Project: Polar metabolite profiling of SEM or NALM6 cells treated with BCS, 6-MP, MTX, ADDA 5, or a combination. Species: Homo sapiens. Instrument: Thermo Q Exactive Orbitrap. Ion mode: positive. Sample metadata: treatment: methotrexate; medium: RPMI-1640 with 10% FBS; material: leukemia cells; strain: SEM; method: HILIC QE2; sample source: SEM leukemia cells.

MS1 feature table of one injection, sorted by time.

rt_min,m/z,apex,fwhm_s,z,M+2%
7.70,130.068,1.5e6,10,-,-
7.70,285.058,1.4e6,12,-,-
7.70,227.055,9.2e5,13,-,-
7.70,127.076,8.8e5,10,-,-
7.70,428.093,6.7e5,13,-,-
7.70,209.045,4.3e5,12,-,-
7.70,155.034,2.8e5,12,-,-
7.72,382.134,1.6e6,13,-,-
7.72,184.061,9.9e5,28,-,-
7.72,197.045,8.6e5,12,-,-
7.72,206.103,7.9e5,13,-,-
7.72,84.044,7.9e5,32,-,-
7.72,433.108,6.1e5,28,-,-
7.72,390.103,5.8e5,24,-,-
7.72,225.072,5.7e5,27,-,-
7.72,195.077,5.3e5,35,-,-
7.72,168.012,3.5e5,37,-,-
7.72,176.082,3.2e5,16,-,-
7.72,113.023,2.7e5,25,-,-
7.72,124.100,2.3e5,13,-,-
7.72,325.064,2.2e5,18,-,-
7.72,194.118,1.9e5,34,-,-
7.72,426.125,1.9e5,15,-,-
7.72,460.203,1.8e5,9,-,-
7.75,202.071,1.7e6,27,-,-
7.75,157.061,1.5e6,25,-,-
7.75,202.119,1.3e6,24,-,-
7.75,132.066,9.1e5,16,-,-
7.75,221.113,8.9e5,27,-,-
7.75,154.050,5.9e5,35,-,-
7.75,386.119,5.5e5,35,-,-
7.75,273.072,5.0e5,35,-,-
7.75,580.069,4.8e5,10,-,-
7.75,291.082,3.7e5,10,-,-
7.75,302.087,3.1e5,25,-,-
7.75,161.092,3.1e5,22,-,-
7.75,240.050,3.0e5,32,-,-
7.75,304.103,2.8e5,29,-,-
7.75,308.087,2.5e5,16,-,-
7.75,317.048,2.3e5,24,-,-
7.75,348.103,2.3e5,13,-,-
7.75,141.018,2.3e5,16,-,-
7.75,345.129,2.2e5,34,-,-
7.75,143.034,2.0e5,15,-,-
7.75,452.075,1.9e5,10,-,-
7.75,178.050,1.7e5,13,-,-
7.75,239.149,1.5e5,9,-,-
7.77,141.066,1.3e6,27,-,-
7.77,258.061,1.3e6,22,-,-
7.77,377.119,1.3e6,27,1,-
7.77,289.103,1.2e6,21,-,-
7.77,296.097,1.1e6,22,-,-
7.77,203.103,1.1e6,28,-,-
7.77,287.087,9.8e5,27,-,-
7.77,142.050,9.7e5,25,-,-
7.77,150.076,9.3e5,12,-,-
7.77,252.108,8.1e5,25,-,-
7.77,289.055,7.7e5,22,-,-
7.77,164.055,7.5e5,25,-,-
7.77,315.082,6.4e5,32,-,-
7.77,126.055,6.3e5,25,-,-
7.77,196.061,6.1e5,27,-,-
7.77,266.087,5.9e5,34,-,-
7.77,171.040,5.8e5,24,-,-
7.77,316.114,4.8e5,25,-,-
7.77,333.129,4.7e5,25,-,-
7.77,322.103,4.6e5,25,-,-
7.77,286.055,4.5e5,18,-,-
7.77,272.076,3.4e5,24,-,-
7.77,144.982,3.4e5,27,-,-
7.77,140.034,2.9e5,25,-,-
7.77,148.097,2.8e5,15,-,-
7.77,788.615,2.8e5,38,-,-
7.77,186.040,2.7e5,29,-,-
7.77,438.060,2.7e5,9,-,-
7.77,198.076,2.5e5,24,-,-
7.77,136.112,2.4e5,37,-,-
7.77,384.103,2.4e5,30,-,-
7.77,85.028,2.4e5,22,-,-
7.77,123.040,2.2e5,32,-,-
7.77,390.120,2.1e5,13,-,-
7.77,551.109,2.0e5,13,-,-
7.77,318.118,1.9e5,22,-,-
7.77,334.124,1.9e5,19,-,-
7.77,337.031,1.6e5,24,-,-
7.80,261.060,3.7e5,31,-,-
7.80,495.136,2.6e5,21,-,-
7.80,415.156,2.3e5,13,-,-
7.80,246.001,2.1e5,22,-,-
7.80,182.045,2.1e5,21,-,-
7.80,177.066,2.0e5,46,-,-
7.80,224.103,1.8e5,21,-,-
7.80,253.082,1.8e5,28,-,-
7.80,246.097,1.7e5,13,-,-
7.80,451.119,1.5e5,21,-,-
7.80,300.119,1.5e5,10,-,-
7.82,126.103,1.5e6,7,-,-
7.82,112.087,1.4e6,6,-,-
7.85,302.135,2.2e5,16,-,-
7.85,352.113,1.9e5,18,-,-
7.85,152.034,1.7e5,24,-,-
7.85,234.061,1.6e5,19,-,-
7.87,260.076,1.6e6,21,1,-
7.87,307.066,1.3e6,19,1,-
7.87,318.079,1.1e6,18,-,-
7.87,215.066,8.9e5,24,-,-
7.87,88.076,8.6e5,27,-,-
7.87,190.071,7.1e5,24,-,-
7.87,145.100,6.1e5,10,-,-
7.87,327.103,4.6e5,21,-,-
7.87,288.071,3.4e5,31,-,-
7.87,103.039,3.2e5,29,-,-
7.87,135.077,2.7e5,28,-,-
7.87,246.108,2.7e5,19,-,-
7.87,255.098,2.3e5,34,-,-
7.87,470.140,2.2e5,27,-,-
7.87,144.029,2.2e5,28,-,-
7.87,663.453,1.7e5,21,-,-
7.87,298.103,1.7e5,31,-,-
7.90,122.097,1.2e6,25,-,-
7.90,89.035,1.1e6,15,-,-
7.90,104.071,9.9e5,30,-,-
7.90,174.076,7.7e5,28,-,-
7.90,242.066,7.5e5,21,-,-
7.90,162.040,7.4e5,22,-,-
7.90,400.098,5.7e5,10,-,-
7.90,231.061,3.7e5,21,-,-
7.90,194.066,2.0e5,15,-,-
7.90,296.085,2.0e5,22,-,-
7.90,385.135,1.8e5,15,-,-
7.90,277.199,1.8e5,28,-,-
7.92,147.029,1.2e6,25,-,-
7.92,290.087,5.6e5,27,-,-
7.92,349.087,4.1e5,19,-,-
7.92,409.117,2.8e5,24,-,-
7.92,379.087,2.7e5,16,-,-
7.92,135.081,2.3e5,32,-,-
7.92,285.094,1.9e5,21,-,-
7.92,383.101,1.7e5,21,-,-
7.92,276.119,1.5e5,7,-,-
7.95,359.108,1.4e6,16,1,-
7.95,155.082,1.4e6,24,-,-
7.95,251.095,1.1e6,27,1,25
7.95,306.082,1.1e6,16,-,-
7.95,228.196,6.1e5,32,-,-
7.95,319.113,5.1e5,16,-,-
7.95,313.103,5.0e5,25,-,-
7.95,318.129,4.7e5,15,-,-
7.95,408.114,4.7e5,28,-,-
7.95,233.077,3.7e5,31,-,-
7.95,345.092,3.0e5,27,-,-
7.95,184.074,2.6e5,34,-,-
7.95,393.113,2.5e5,25,-,-
7.95,110.024,2.4e5,27,-,-
7.95,432.125,2.2e5,19,-,-
7.95,143.045,2.1e5,10,-,-
7.95,268.129,2.0e5,21,-,-
7.95,200.103,1.9e5,35,-,-
7.95,284.087,1.9e5,25,-,-
7.95,399.250,1.7e5,19,-,-
7.95,401.119,1.6e5,27,-,-
7.95,789.618,1.6e5,13,-,-
7.97,137.071,1.6e6,25,-,-
7.97,213.087,1.1e6,28,-,-
7.97,305.098,1.1e6,16,-,-
7.97,144.066,1.1e6,21,-,-
7.97,171.113,1.1e6,32,-,-
7.97,262.092,1.0e6,27,-,-
7.97,220.082,9.7e5,27,-,-
7.97,201.087,9.7e5,27,-,-
7.97,269.099,9.7e5,34,-,-
7.97,243.098,9.3e5,15,-,-
7.97,226.180,8.9e5,32,-,-
7.97,173.092,8.8e5,22,-,-
7.97,415.080,8.4e5,16,1,-
7.97,280.136,7.4e5,28,-,-
7.97,216.087,7.1e5,25,-,-
7.97,347.108,7.1e5,19,-,-
7.97,246.061,6.6e5,27,-,-
7.97,340.114,6.3e5,34,-,-
7.97,296.131,6.3e5,35,-,-
7.97,433.091,6.2e5,15,-,-
7.97,444.124,6.0e5,25,-,-
7.97,165.066,5.5e5,16,-,-
7.97,183.077,5.4e5,32,-,-
7.97,227.066,5.4e5,16,-,-
7.97,368.108,5.0e5,24,-,-
7.97,341.098,4.8e5,27,-,-
7.97,420.331,4.7e5,35,-,-
7.97,124.063,4.2e5,25,-,-
7.97,233.113,4.1e5,29,-,-
7.97,146.045,4.0e5,22,-,-
7.97,291.118,3.9e5,34,-,-
7.97,760.584,3.9e5,32,1,-
7.97,339.130,3.8e5,34,-,-
7.97,297.108,3.8e5,15,-,-
7.97,346.124,3.5e5,24,-,-
7.97,380.091,3.4e5,34,-,-
7.97,329.098,3.4e5,32,-,-
7.97,260.124,3.3e5,25,-,-
7.97,342.129,3.3e5,34,-,-
7.97,371.108,3.2e5,37,-,-
7.97,406.098,3.1e5,16,-,-
7.97,285.108,3.1e5,21,-,-
7.97,663.070,3.0e5,6,-,-
7.97,335.108,2.9e5,34,-,-
7.97,455.087,2.8e5,21,-,-
7.97,427.098,2.7e5,25,-,-
7.97,146.081,2.7e5,22,-,-
7.97,441.161,2.5e5,46,-,-
7.97,235.108,2.4e5,31,-,-
7.97,194.085,2.3e5,32,-,-
7.97,296.123,2.2e5,24,-,-
7.97,150.128,2.2e5,27,-,-
7.97,255.108,2.1e5,15,-,-
7.97,264.108,2.0e5,25,-,-
7.97,273.119,2.0e5,22,-,-
7.97,288.119,1.9e5,18,-,-
7.97,413.064,1.9e5,7,-,-
7.97,253.118,1.9e5,9,-,-
7.97,455.126,1.8e5,7,-,-
7.97,243.050,1.8e5,15,-,-
7.97,429.125,1.8e5,9,-,-
7.97,460.203,1.8e5,16,-,-
7.97,294.117,1.7e5,21,-,-
7.97,169.097,1.7e5,9,-,-
7.97,786.599,1.6e5,12,-,-
7.97,180.087,1.6e5,16,-,-
7.97,343.075,1.6e5,22,-,-
7.97,380.167,1.6e5,18,-,-
7.97,325.103,1.6e5,13,-,-
7.99,162.076,1.8e6,15,-,-
7.99,245.076,1.4e6,22,-,-
7.99,236.076,1.1e6,13,-,-
7.99,259.092,1.1e6,16,-,-
7.99,321.093,1.1e6,24,-,-
7.99,276.195,9.0e5,34,-,-
7.99,403.098,8.8e5,24,-,-
7.99,239.066,7.8e5,32,-,-
7.99,186.076,6.5e5,24,-,-
7.99,292.114,6.3e5,19,-,-
7.99,168.066,5.1e5,32,-,-
7.99,361.124,5.0e5,34,-,-
7.99,188.056,4.4e5,21,-,-
7.99,315.118,3.8e5,32,-,-
7.99,302.098,3.8e5,22,-,-
7.99,218.066,3.7e5,25,-,-
7.99,138.055,3.7e5,35,-,-
7.99,198.089,3.5e5,12,-,-
7.99,299.087,3.1e5,57,-,-
7.99,214.032,3.0e5,22,-,-
7.99,244.082,3.0e5,31,-,-
7.99,240.098,2.9e5,22,-,-
7.99,353.043,2.8e5,13,-,-
7.99,375.150,2.8e5,25,-,-
7.99,330.129,2.7e5,24,-,-
7.99,273.108,2.7e5,22,-,-
7.99,205.082,2.4e5,12,-,-
7.99,339.082,2.4e5,16,-,-
7.99,369.092,2.2e5,32,-,-
7.99,179.064,2.1e5,18,-,-
7.99,322.113,1.9e5,22,-,-
7.99,244.129,1.9e5,13,-,-
7.99,236.014,1.9e5,18,-,-
7.99,195.038,1.8e5,6,-,-
7.99,147.092,1.7e5,28,-,-
7.99,226.082,1.7e5,13,-,-
8.02,348.092,6.8e5,19,-,-
8.02,513.147,4.9e5,18,-,-
8.02,385.127,3.2e5,9,-,-
8.02,370.124,2.7e5,34,-,-
8.02,206.066,2.7e5,27,-,-
8.02,414.114,2.6e5,50,-,-
8.02,178.050,1.8e5,7,-,-
8.02,300.070,1.7e5,22,-,-
8.02,130.159,1.7e5,28,-,-
8.04,367.017,3.5e5,12,-,-
8.04,395.072,2.3e5,9,-,-
8.07,448.120,4.3e5,12,-,-
8.09,101.071,1.4e6,7,-,-
8.09,112.087,7.7e5,16,-,-
8.09,178.109,3.8e5,16,-,-
8.09,124.091,3.6e5,9,-,-
8.09,142.098,3.3e5,12,-,-
8.09,138.066,2.3e5,16,-,-
8.09,197.103,2.0e5,15,-,-
8.09,119.082,1.6e5,13,-,-
8.12,223.071,3.9e5,16,-,-
8.12,153.114,2.5e5,16,-,-
8.12,152.082,1.8e5,16,-,-
8.14,256.045,1.7e6,7,-,-
8.14,286.103,1.7e6,12,-,-
8.14,234.097,1.6e6,18,-,-
8.14,294.082,1.6e6,24,-,-
8.14,149.027,1.5e6,7,-,-
8.14,376.135,1.4e6,22,1,-
8.14,191.066,1.1e6,9,-,-
8.14,417.114,9.9e5,15,1,-
8.14,304.114,8.4e5,18,-,-
8.14,159.077,7.7e5,15,-,-
8.14,130.050,7.0e5,24,-,-
8.14,346.088,6.9e5,16,-,-
8.14,405.114,6.6e5,24,-,-
8.14,126.103,6.0e5,13,-,-
8.14,103.087,5.5e5,9,-,-
8.14,426.096,5.5e5,19,-,-
8.14,258.108,5.3e5,18,-,-
8.14,810.132,5.1e5,10,-,-
8.14,356.108,4.9e5,24,-,-
8.14,111.092,4.6e5,10,-,-
8.14,242.113,4.5e5,24,-,-
8.14,404.130,4.2e5,24,-,-
8.14,237.108,4.0e5,7,-,-
8.14,399.103,4.0e5,31,-,-
8.14,442.109,3.6e5,7,-,-
8.14,384.092,3.6e5,9,-,-
8.14,220.101,3.0e5,16,-,-
8.14,128.118,3.0e5,15,-,-
8.14,247.129,2.8e5,9,-,-
8.14,520.105,2.7e5,7,-,-
8.14,306.074,2.3e5,6,-,-
8.14,163.071,2.3e5,21,-,-
8.14,215.055,2.2e5,62,-,-
8.14,152.034,1.7e5,16,-,-
8.14,422.032,1.7e5,7,-,-
8.17,123.055,1.4e6,7,-,-
8.17,225.048,1.2e6,6,-,-
8.17,230.066,9.0e5,24,-,-
8.17,149.035,5.8e5,6,-,-
8.17,415.098,5.4e5,24,-,-
8.17,154.044,4.3e5,9,-,-
8.17,306.129,3.9e5,9,-,-
8.17,203.056,3.6e5,7,-,-
8.17,313.066,3.3e5,16,-,-
8.17,284.070,3.3e5,12,-,-
8.17,97.076,2.9e5,12,-,-
8.17,187.060,2.9e5,6,-,-
8.17,305.134,2.3e5,16,-,-
8.17,167.052,2.1e5,9,-,-
8.17,165.114,2.0e5,16,-,-
8.17,161.082,1.9e5,15,-,-
8.17,150.027,1.8e5,37,-,-
8.17,158.093,1.7e5,12,-,-
8.19,179.093,6.3e5,16,-,-
8.19,167.093,3.7e5,16,-,-
8.19,151.098,3.0e5,16,-,-
8.19,166.109,2.5e5,16,-,-
8.19,185.049,2.4e5,9,-,-
8.19,202.109,2.1e5,15,-,-
8.22,140.082,1.5e6,7,-,-
8.22,137.082,6.0e5,16,-,-
8.22,196.120,3.6e5,16,-,-
8.22,110.071,3.1e5,16,-,-
8.24,81.045,1.5e6,6,-,-
8.24,125.084,1.0e6,9,-,-
8.24,163.098,9.2e5,10,-,-
8.24,123.079,8.2e5,7,-,-
8.24,85.040,7.3e5,7,-,-
8.24,99.055,6.5e5,16,-,-
8.24,139.074,6.3e5,7,-,-
8.24,100.063,6.0e5,16,-,-
8.24,153.077,4.8e5,16,-,-
8.24,111.067,4.0e5,9,-,-
8.24,138.103,2.1e5,16,-,-
8.26,109.040,8.9e5,10,-,-
8.26,216.050,7.9e5,12,-,-
8.26,186.053,4.5e5,7,-,-
8.26,168.042,2.2e5,9,-,-
8.26,139.039,1.8e5,15,-,-
8.29,116.071,1.6e6,13,-,-
8.29,204.064,5.9e5,7,-,-
8.29,279.118,3.8e5,21,-,-
8.31,318.093,5.9e5,10,-,-
8.31,151.050,5.3e5,16,-,-
8.31,169.049,1.9e5,6,-,-
8.34,127.050,1.6e6,10,-,-
8.34,229.082,1.3e6,28,-,-
8.34,377.119,1.1e6,29,-,-
8.34,225.087,1.1e6,15,-,-
8.34,269.039,1.0e6,12,-,-
8.34,150.066,9.7e5,9,-,-
8.34,222.097,9.6e5,32,-,-
8.34,272.088,8.6e5,28,-,-
8.34,169.061,7.6e5,21,-,-
8.34,305.001,7.4e5,10,-,-
8.34,174.076,7.0e5,28,-,-
8.34,438.100,6.9e5,10,-,-
8.34,160.061,6.8e5,28,-,-
8.34,129.066,6.5e5,12,-,-
8.34,243.097,6.5e5,25,-,-
8.34,426.096,6.0e5,15,-,-
8.34,419.315,5.3e5,67,-,-
8.34,227.103,5.2e5,26,-,-
8.34,171.040,5.2e5,29,-,-
8.34,248.124,4.9e5,28,-,-
8.34,368.108,4.6e5,32,-,-
8.34,233.085,4.5e5,23,-,-
8.34,244.081,4.3e5,26,-,-
8.34,173.021,4.3e5,10,-,-
8.34,237.108,4.2e5,31,-,-
